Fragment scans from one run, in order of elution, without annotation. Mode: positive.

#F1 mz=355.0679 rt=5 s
73.0470	64
77.0782	22
91.0569	999
93.0371	24
99.0795	20
103.9743	19
109.0680	43
114.0736	66
116.9011	21
124.8871	23
231.8797	21
268.9772	323
285.0087	733
285.9712	21
286.9883	214
303.0193	498
304.2261	22
304.9996	58
307.7007	23
333.7735	22
339.0385	36
348.7950	23
355.0690	779

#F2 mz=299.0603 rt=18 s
57.0698	754
58.9439	309
69.0457	295
69.0490	320
71.0852	363
81.0693	382
91.9540	307
93.9154	344
103.0749	844
117.0906	577
121.1006	591
159.1162	405
197.1308	546
201.1487	338
211.1483	660
215.1057	367
225.1277	358
239.1050	382
253.1577	705
253.1942	999
271.1664	343
281.1530	818

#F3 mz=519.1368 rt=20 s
53.0081	66
64.9332	74
84.0818	56
89.0184	74
91.0571	148
123.9058	71
139.8155	72
145.9402	78
149.0454	71
167.0550	404
223.0634	126
263.9976	73
278.8987	67
279.1758	66
281.0550	102
299.0606	999
340.2391	76
344.9748	254
355.4233	66
359.0292	206
385.8292	69
397.8464	106
432.0894	78

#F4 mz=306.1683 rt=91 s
96.0804	12
260.0897	16
261.1247	5
262.1456	7
274.1446	29
278.1037	7
278.1419	5
288.0827	19
288.1272	19
288.1617	11
289.1203	8
306.1709	999

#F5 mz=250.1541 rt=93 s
160.0388	12
205.0967	289
232.0954	14
232.1155	6
250.1561	999

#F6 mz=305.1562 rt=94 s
96.0713	70
96.0803	395
123.0793	85
157.1819	82
158.0603	73
192.0014	78
198.0497	83
200.8037	86
206.1177	75
218.1175	136
218.7801	67
228.1390	112
238.0467	76
246.1503	130
256.1342	120
260.0546	93
260.0932	198
260.1306	149
260.1650	123
261.1244	175
274.1430	999
278.1019	213
278.1419	95
288.0511	114
288.0921	236
288.1263	507
288.1608	187
289.1192	166

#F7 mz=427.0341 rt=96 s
203.0781	24
212.0550	21
213.0863	19
216.0847	14
237.0872	15
239.1020	29
241.1176	41
243.0966	13
244.0806	33
245.0769	15
253.1179	17
257.0767	16
269.1125	706
271.1280	278
283.1285	21
285.1074	51
299.1226	107
300.1317	45
300.2695	12
332.1211	19
363.1145	18
381.1278	17
391.1122	28
392.0997	14
409.1198	41
410.1109	14
412.0117	21
427.0350	999

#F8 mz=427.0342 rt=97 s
136.0609	14
168.0647	16
199.0720	12
203.0778	15
212.0552	22
213.0859	15
216.0863	17
237.0866	16
239.1022	27
241.1186	28
244.0824	38
253.1180	17
257.0775	28
269.1125	681
271.1282	290
283.1277	33
285.1064	48
299.1227	94
300.1303	44
345.0973	13
363.1163	19
368.0207	12
381.1318	17
382.1140	12
391.1100	26
409.1208	34
409.1634	23
427.0352	999

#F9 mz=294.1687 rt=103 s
152.0710	6
168.1019	11
202.0880	7
204.1028	6
220.0969	11
230.1167	6
234.0763	8
248.0906	17
248.1296	6
250.1082	7
252.0862	7
258.0768	8
258.1128	10
262.1089	8
266.1036	9
276.0521	9
276.0835	33
276.1227	30
276.1613	12
277.1191	13
294.1711	999

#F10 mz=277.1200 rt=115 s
120.0804	6
166.0862	8
203.1059	7
215.1176	6
231.1160	21
232.0956	6
233.1288	10
235.1682	17
249.1243	12
259.1145	614
260.0912	8
277.1235	999

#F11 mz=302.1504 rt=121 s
228.1229	7
239.0915	5
284.1098	6
302.1516	999

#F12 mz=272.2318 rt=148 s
204.1226	585
226.1566	589
254.1013	969
254.1366	999
254.1750	657

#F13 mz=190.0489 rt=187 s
162.0547	373
190.0496	999

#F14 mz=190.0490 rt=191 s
162.0548	385
190.0498	999

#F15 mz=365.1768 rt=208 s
301.1097	9
305.1111	8
319.1245	12
329.1087	9
333.1070	8
333.1434	18
347.1242	30
347.1666	433
365.1771	999

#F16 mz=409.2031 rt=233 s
215.1020	5
243.0967	6
273.1086	6
285.1101	6
299.1250	7
317.1033	6
317.1388	6
327.1201	9
331.1213	8
335.1198	6
345.1040	10
345.1393	13
347.1114	8
347.1564	7
349.1359	12
359.1237	26
363.1126	12
363.1557	17
364.1367	6
365.1686	7
373.1349	21
377.1349	29
391.1096	15
391.1478	46
391.1924	287
392.1344	8
409.2031	999

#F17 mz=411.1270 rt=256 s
162.1123	279
289.1088	66
290.1594	999
306.1365	65
313.1080	92
316.1193	86
330.1368	79
331.1185	220
334.1295	126
335.1135	62
348.1098	101
348.1449	188
349.1278	223
352.1023	82
352.1406	257
359.1130	205
362.1252	103
366.1131	118
366.1544	77
376.1375	155
376.1754	100
377.1222	304
380.1364	96
394.1133	112
394.1490	356
394.1859	82
394.2233	67
395.1300	161

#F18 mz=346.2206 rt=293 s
60.0441	14
102.0545	179
120.0651	147
133.1008	9
145.1010	10
147.1166	15
159.1172	11
171.1154	13
207.1381	9
217.1575	12
219.1377	12
229.1601	10
245.1536	16
263.1640	22
265.1050	15
266.2100	11
283.1172	13
284.2226	23
292.1901	15
293.1034	10
300.1286	15
310.2012	23
311.1123	20
328.1217	19
328.1609	18
328.2113	201
329.1177	12
346.2256	999

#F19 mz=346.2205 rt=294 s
60.0441	13
102.0546	139
120.0652	140
124.0751	9
133.1010	10
147.1163	20
159.1172	9
189.1278	9
199.1478	9
207.1376	10
217.1570	10
219.1378	9
219.1734	9
245.1539	19
263.1637	16
265.1067	11
266.2121	13
283.1174	10
284.2212	26
292.1914	10
293.1022	10
300.1256	11
310.2005	24
311.1106	12
328.1265	15
328.1614	17
328.2115	210
346.2245	999

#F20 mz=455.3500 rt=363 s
114.0907	18
209.1648	38
210.1674	38
211.1694	22
220.9547	16
226.1911	9
227.1944	9
228.1588	16
228.1778	10
228.1962	10
229.1631	25
230.1643	18
322.2468	40
323.2510	83
324.2542	154
340.2801	9
341.2570	21
342.2650	44
419.3254	9
435.3327	45
437.3380	803
455.3483	999

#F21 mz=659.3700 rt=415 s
107.8632	5
659.3706	999

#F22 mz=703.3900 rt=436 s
56.9124	5
65.0019	5
67.0209	5
73.9075	5
82.9882	6
131.0693	7
146.9099	6
151.8732	6
156.9765	5
174.0330	6
202.1235	7
235.9707	9
282.3001	6
609.2159	6
637.0577	6
686.0617	7
703.3965	999

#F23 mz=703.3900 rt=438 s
633.4816	11
703.3965	999

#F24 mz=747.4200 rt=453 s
385.9376	8
622.4313	9
747.4222	999

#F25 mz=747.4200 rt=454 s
69.9899	7
77.8903	9
99.0390	7
160.8759	8
178.9032	7
180.9085	10
194.7865	8
212.0874	8
221.1044	9
364.1464	8
377.8090	9
393.6684	12
404.4067	10
417.3993	9
472.1915	8
486.3839	8
558.8813	11
558.9701	8
648.9880	9
681.6906	8
747.4216	999

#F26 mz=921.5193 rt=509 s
68.0193	5
921.5206	999

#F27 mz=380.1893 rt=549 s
109.1014	109
193.0493	120
205.1220	114
215.1064	113
219.1386	121
233.1169	125
247.1336	227
271.1696	138
282.1060	147
299.1634	228
303.1611	118
316.1584	133
317.1394	169
317.1748	157
320.1527	154
327.1575	853
330.1368	141
334.0886	116
334.1695	192
344.2219	141
345.1332	176
345.1683	999
348.1465	307
362.1613	230
362.1973	294
362.2332	325
363.1430	183
363.1806	392

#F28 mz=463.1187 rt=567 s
105.0693	20
109.0649	14
109.1007	16
119.0851	17
145.1009	15
151.0748	14
157.1007	16
161.0959	17
170.0344	13
189.0903	19
195.1009	13
204.0391	13
211.1470	17
219.1014	15
246.1845	18
285.1957	19
333.1274	14
347.1115	18
357.1678	21
365.1191	33
367.1547	16
371.1860	19
385.1644	15
399.1775	17
403.1754	22
419.1647	15
445.1871	29
463.1161	999

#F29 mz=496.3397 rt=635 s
182.1536	999
478.3307	107
496.3405	288

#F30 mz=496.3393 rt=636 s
182.1536	999
478.3307	103
496.3412	273

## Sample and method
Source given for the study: environmental samples
Mass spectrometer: LTQ Orbitrap Elite
Preparation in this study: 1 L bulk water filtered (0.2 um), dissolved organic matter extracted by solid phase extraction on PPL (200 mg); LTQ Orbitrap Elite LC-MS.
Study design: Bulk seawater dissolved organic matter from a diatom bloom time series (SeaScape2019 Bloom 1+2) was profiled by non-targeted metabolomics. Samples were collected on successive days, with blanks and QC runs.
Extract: solid phase extraction, PPL 200 mg
Material: bulk seawater dissolved organic matter
Dataset: IIN - SeaScape2019 Bloom1+2 Bulk Water Community Metabolome (DOM)
Repository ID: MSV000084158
